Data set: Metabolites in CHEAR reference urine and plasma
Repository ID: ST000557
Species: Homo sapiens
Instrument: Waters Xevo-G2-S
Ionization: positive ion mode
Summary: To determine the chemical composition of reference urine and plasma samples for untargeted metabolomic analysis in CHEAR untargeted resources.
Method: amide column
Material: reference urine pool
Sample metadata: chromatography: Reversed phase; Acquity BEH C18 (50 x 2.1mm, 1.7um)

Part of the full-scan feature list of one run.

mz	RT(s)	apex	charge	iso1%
218.113	268	6.2e2	-	-
359.993	268	5.8e2	-	-
711.125	268	5.8e2	-	-
229.142	268	5.3e2	-	-
297.059	268	5.1e2	-	-
365.102	268	4.9e2	-	-
418.039	268	4.3e2	-	-
280.093	268	4.2e2	-	-
288.107	268	4.2e2	-	-
253.074	268	3.1e2	-	-
270.113	269	1.3e3	-	-
675.253	269	1.3e3	1	37
270.093	269	1.3e3	-	-
657.040	269	8.2e2	-	-
769.158	269	6.2e2	-	-
675.206	269	5.3e2	-	-
776.152	269	4.4e2	-	-
678.488	269	4.3e2	-	-
324.167	269	4.0e2	-	-
416.064	269	3.8e2	-	-
97.078	269	3.4e2	-	-
823.219	269	3.4e2	-	-
347.092	269	2.7e2	-	-
103.959	270	6.3e2	-	-
359.979	270	6.0e2	-	-
178.142	270	5.7e2	-	-
103.951	270	5.2e2	-	-
546.407	270	4.9e2	-	-
556.273	270	3.9e2	-	-
776.171	270	3.0e2	-	-
134.082	271	1.2e3	-	-
711.105	271	1.2e3	-	-
584.168	271	6.8e2	-	-
252.103	271	5.5e2	-	-
361.977	271	4.3e2	-	-
222.114	271	4.3e2	-	-
409.200	271	4.1e2	-	-
419.038	271	3.7e2	-	-
331.115	271	3.3e2	-	-
678.173	271	3.0e2	-	-
291.896	271	2.9e2	-	-
238.088	272	1.3e3	-	-
715.092	272	5.3e2	-	-
217.098	272	5.1e2	-	-
792.146	272	4.5e2	-	-
252.118	272	4.4e2	-	-
206.118	272	4.4e2	-	-
286.036	272	4.0e2	-	-
221.074	272	3.6e2	-	-
265.140	272	3.4e2	-	-
136.090	272	2.7e2	-	-
657.195	273	1.1e3	1	45
527.134	273	6.9e2	-	-
634.461	273	6.4e2	-	-
204.090	273	5.0e2	-	-
584.139	273	4.6e2	-	-
634.242	273	4.6e2	-	-
220.077	273	4.1e2	-	-
655.388	273	2.5e2	-	-
527.157	274	1.2e3	-	-
713.087	274	1.0e3	-	-
219.097	274	9.9e2	-	-
546.204	274	5.6e2	-	-
792.118	274	5.0e2	-	-
158.064	274	4.2e2	-	-
327.200	274	3.9e2	-	-
347.085	274	3.8e2	-	-
354.137	274	3.5e2	-	-
418.034	274	3.4e2	-	-
678.192	274	3.2e2	-	-
309.124	275	8.3e2	-	-
473.104	275	5.1e2	-	-
282.059	275	3.7e2	-	-
329.159	275	3.4e2	-	-
442.183	275	3.3e2	-	-
274.055	275	3.0e2	-	-
458.357	275	2.1e2	-	-
711.084	276	1.3e3	-	-
304.115	276	8.9e2	-	-
292.091	276	8.1e2	-	-
178.105	276	6.3e2	-	-
320.129	276	5.7e2	-	-
935.361	276	4.6e2	-	-
231.062	276	4.5e2	-	-
128.070	276	3.8e2	-	-
194.122	276	3.7e2	-	-
304.148	276	3.2e2	-	-
341.118	277	1.4e3	-	-
220.082	277	1.1e3	-	-
309.135	277	1.0e3	-	-
871.313	277	6.9e2	-	-
303.126	277	5.8e2	-	-
284.066	277	5.6e2	-	-
129.066	277	4.8e2	-	-
202.074	277	4.7e2	-	-
318.115	277	4.5e2	-	-
655.053	277	4.1e2	-	-
546.413	277	4.1e2	-	-
277.108	277	4.0e2	-	-
90.055	277	3.5e2	-	-
341.108	278	1.5e3	-	-
106.051	278	1.2e3	-	-
319.108	278	8.8e2	-	-
141.064	278	7.4e2	-	-
357.075	278	6.3e2	-	-
276.048	278	4.9e2	-	-
441.166	278	4.5e2	-	-
226.116	278	4.2e2	-	-
160.092	278	4.0e2	-	-
432.293	278	3.2e2	-	-
476.288	278	2.1e2	-	-
318.129	279	1.6e3	-	-
340.092	279	1.2e3	-	-
527.148	279	1.1e3	-	-
268.089	279	1.1e3	-	-
340.109	279	8.7e2	-	-
310.121	279	7.6e2	-	-
182.988	279	6.8e2	-	-
172.080	279	5.7e2	-	-
782.261	279	4.3e2	-	-
712.087	279	4.0e2	-	-
299.035	279	4.0e2	-	-
225.120	279	3.7e2	-	-
694.138	279	2.9e2	-	-
148.061	279	2.5e2	-	-
292.104	281	1.1e3	-	-
162.077	281	9.4e2	-	-
176.104	281	8.7e2	-	-
673.181	281	8.3e2	-	-
282.116	281	7.6e2	-	-
529.175	281	7.5e2	-	-
226.122	281	5.9e2	-	-
233.114	281	5.8e2	-	-
634.253	281	5.1e2	-	-
142.948	281	3.2e2	-	-
711.107	282	9.4e2	-	-
672.147	282	8.2e2	-	-
656.163	282	7.1e2	-	-
416.050	282	6.9e2	-	-
344.230	282	6.7e2	-	-
217.106	282	5.1e2	-	-
229.163	282	4.6e2	-	-
282.130	282	3.5e2	-	-
611.359	282	2.5e2	-	-
253.072	282	2.3e2	-	-
365.196	283	1.3e3	-	-
366.168	283	7.0e2	-	-
657.175	283	6.6e2	-	-
792.128	283	6.2e2	-	-
195.126	283	4.7e2	-	-
722.511	283	4.7e2	-	-
434.133	283	3.3e2	-	-
187.082	283	2.8e2	-	-
454.161	284	1.3e3	-	-
359.982	284	9.4e2	-	-
252.112	284	7.5e2	-	-
162.084	284	6.8e2	-	-
105.955	284	5.8e2	-	-
634.192	284	5.6e2	-	-
292.115	284	5.4e2	-	-
261.139	284	4.9e2	-	-
417.016	284	4.2e2	-	-
194.118	284	4.0e2	-	-
722.499	284	4.0e2	-	-
188.102	284	4.0e2	-	-
279.110	284	3.6e2	-	-
635.206	284	3.6e2	-	-
348.857	284	2.9e2	-	-
97.074	284	2.7e2	-	-
675.242	284	2.6e2	-	-
172.110	285	1.2e3	-	-
140.011	285	1.2e3	-	-
388.247	285	6.7e2	-	-
498.403	285	5.0e2	-	-
711.063	285	4.8e2	-	-
713.050	285	3.4e2	-	-
771.154	285	2.6e2	-	-
305.107	286	1.4e3	-	-
103.956	286	1.3e3	-	-
409.177	286	6.8e2	-	-
141.067	286	6.7e2	-	-
305.155	286	6.6e2	-	-
327.094	286	6.4e2	-	-
308.110	286	6.3e2	-	-
678.476	286	5.0e2	-	-
353.102	286	4.6e2	-	-
714.096	286	4.4e2	-	-
476.311	286	4.4e2	-	-
192.049	286	3.7e2	-	-
712.105	286	3.6e2	-	-
265.114	286	2.6e2	-	-
657.032	287	8.9e2	-	-
471.118	287	5.6e2	-	-
678.487	287	4.8e2	-	-
655.050	287	3.4e2	-	-
348.071	287	3.3e2	-	-
126.059	287	3.2e2	-	-
279.095	288	1.5e3	-	-
875.364	288	1.1e3	-	-
291.902	288	1.1e3	-	-
353.114	288	1.1e3	-	-
302.076	288	9.4e2	-	-
344.224	288	7.6e2	-	-
673.177	288	6.9e2	-	-
171.151	288	6.3e2	-	-
284.068	288	5.9e2	-	-
242.287	288	5.1e2	-	-
178.139	288	4.7e2	-	-
349.137	288	3.3e2	-	-
295.153	288	3.2e2	-	-
767.128	288	3.1e2	-	-
897.319	288	3.0e2	-	-
522.190	288	2.8e2	-	-
711.094	289	1.0e3	-	-
475.133	289	8.3e2	-	-
261.122	289	7.4e2	-	-
590.433	289	6.3e2	-	-
182.984	289	5.0e2	-	-
196.078	289	3.7e2	-	-
225.130	289	3.2e2	-	-
116.053	290	1.3e3	-	-
365.164	290	5.5e2	-	-
276.113	290	4.0e2	-	-
768.167	290	3.4e2	-	-
125.076	290	3.4e2	-	-
144.072	290	3.0e2	-	-
476.128	290	2.7e2	-	-
455.162	290	2.5e2	-	-
491.085	291	1.4e3	-	-
471.093	291	6.3e2	-	-
278.858	291	6.0e2	-	-
252.057	291	5.7e2	-	-
657.023	291	5.7e2	-	-
425.298	291	5.3e2	-	-
573.076	291	3.5e2	-	-
476.324	291	3.2e2	-	-
234.957	292	6.7e2	-	-
353.136	292	6.2e2	-	-
261.134	292	5.3e2	-	-
141.059	292	4.4e2	-	-
556.297	292	2.5e2	-	-
353.121	293	1.2e3	-	-
713.076	293	7.5e2	-	-
769.169	293	6.8e2	-	-
546.396	293	6.7e2	-	-
307.227	293	6.0e2	-	-
140.019	293	4.4e2	-	-
711.120	293	4.3e2	-	-
130.111	293	4.0e2	-	-
131.166	293	3.9e2	-	-
226.128	293	3.3e2	-	-
355.094	293	3.3e2	-	-
239.935	293	3.0e2	-	-
416.070	293	3.0e2	-	-
107.061	293	2.5e2	-	-
224.111	294	1.4e3	-	-
471.107	294	8.2e2	-	-
476.301	294	5.5e2	-	-
418.034	294	4.5e2	-	-
365.107	294	4.1e2	-	-
142.944	294	3.8e2	-	-
278.875	294	2.3e2	-	-
291.908	295	1.1e3	-	-
417.058	295	9.9e2	-	-
655.028	295	8.6e2	-	-
556.276	295	7.0e2	-	-
635.245	295	6.8e2	-	-
144.064	295	6.7e2	-	-
283.173	295	6.2e2	-	-
176.107	295	4.4e2	-	-
378.109	295	4.3e2	-	-
689.217	295	4.2e2	-	-
261.117	295	4.0e2	-	-
305.142	295	3.9e2	-	-
278.867	295	3.2e2	-	-
498.378	295	3.2e2	-	-
222.116	295	3.2e2	-	-
426.065	295	1.9e2	-	-
673.188	296	1.1e3	-	-
767.151	296	7.1e2	-	-
635.232	296	5.5e2	-	-
178.144	296	5.0e2	-	-
362.977	296	4.4e2	-	-
94.066	296	4.1e2	-	-
714.240	296	3.5e2	-	-
731.261	296	3.0e2	-	-
471.088	296	3.0e2	-	-
384.189	297	1.3e3	-	-
749.285	297	1.3e3	-	-
388.257	297	7.4e2	-	-
771.249	297	6.2e2	-	-
416.029	297	3.9e2	-	-
658.255	297	3.8e2	-	-
158.154	297	3.8e2	-	-
419.033	297	3.2e2	-	-
358.118	298	1.2e3	-	-
673.209	298	6.7e2	-	-
105.953	298	6.0e2	-	-
590.445	298	5.8e2	-	-
590.411	298	5.3e2	-	-
498.393	298	4.9e2	-	-
711.078	298	4.8e2	-	-
674.202	298	4.7e2	-	-
174.098	298	4.6e2	-	-
692.257	298	4.4e2	-	-
417.069	298	4.1e2	-	-
184.075	298	4.0e2	-	-
307.234	298	3.8e2	-	-
194.115	298	3.4e2	-	-
714.080	298	3.1e2	-	-
428.184	299	1.5e3	-	-
450.162	299	1.2e3	-	-
432.280	299	1.1e3	-	-
280.185	299	6.4e2	-	-
359.979	299	5.9e2	-	-
202.069	299	5.8e2	-	-
141.068	299	5.6e2	-	-
409.201	299	4.8e2	-	-
772.264	299	4.3e2	-	-
370.158	299	4.2e2	-	-
771.300	299	3.4e2	-	-
291.902	300	1.0e3	-	-
325.161	300	7.9e2	-	-
279.703	300	7.5e2	-	-
282.129	300	6.8e2	-	-
133.065	300	5.6e2	-	-
224.116	300	5.2e2	-	-
771.270	300	5.1e2	-	-
142.940	300	4.9e2	-	-
375.223	300	4.4e2	-	-
118.062	300	4.4e2	-	-
428.204	300	3.8e2	-	-
769.129	300	2.6e2	-	-
374.109	301	5.6e2	-	-
655.042	301	4.6e2	-	-
234.963	301	4.5e2	-	-
204.082	301	4.3e2	-	-
749.254	301	3.2e2	-	-
711.129	301	3.0e2	-	-
771.231	301	2.9e2	-	-
162.103	301	2.7e2	-	-
286.094	301	2.7e2	-	-
144.066	302	7.6e2	-	-
110.018	302	7.2e2	-	-
344.226	302	7.1e2	-	-
415.068	302	7.0e2	-	-
187.071	302	6.2e2	-	-
131.163	302	6.0e2	-	-
137.985	302	5.7e2	-	-
409.185	302	5.2e2	-	-
546.408	302	5.2e2	-	-
712.096	302	3.9e2	-	-
195.122	302	3.5e2	-	-
733.215	302	3.2e2	-	-
141.960	302	2.7e2	-	-
331.004	302	1.8e2	-	-
358.961	303	8.9e2	-	-
180.084	303	7.3e2	-	-
171.151	303	5.7e2	-	-
182.983	303	5.4e2	-	-
476.309	303	5.2e2	-	-
425.307	303	5.0e2	-	-
471.098	303	3.4e2	-	-
299.153	303	3.3e2	-	-
115.069	303	2.7e2	-	-
415.026	304	1.0e3	-	-
239.144	304	8.1e2	-	-
502.385	304	3.3e2	-	-
126.054	304	2.9e2	-	-
125.072	305	7.6e2	-	-
243.140	305	7.2e2	-	-
140.007	305	7.0e2	-	-
141.565	305	5.4e2	-	-
672.170	305	4.4e2	-	-
291.892	305	2.9e2	-	-
634.461	306	6.9e2	-	-
334.122	306	3.9e2	-	-
485.141	307	7.8e2	-	-
353.122	308	8.8e2	-	-
74.098	308	5.7e2	-	-
137.989	308	5.5e2	-	-
458.345	308	2.3e2	-	-
182.099	309	4.9e2	-	-
533.236	309	3.2e2	-	-
239.159	310	6.6e2	-	-
141.067	310	4.3e2	-	-
252.060	311	1.1e3	-	-
503.263	311	8.8e2	-	-
170.065	311	5.5e2	-	-
255.049	311	5.0e2	-	-
238.151	312	1.4e3	-	-
116.070	313	9.5e2	-	-
224.127	313	8.9e2	-	-
126.105	314	1.1e3	-	-
184.105	315	1.3e3	-	-
217.153	315	1.1e3	-	-
225.131	316	1.6e3	-	-
184.109	316	1.3e3	-	-
225.118	316	1.3e3	-	-
470.198	316	7.8e2	-	-
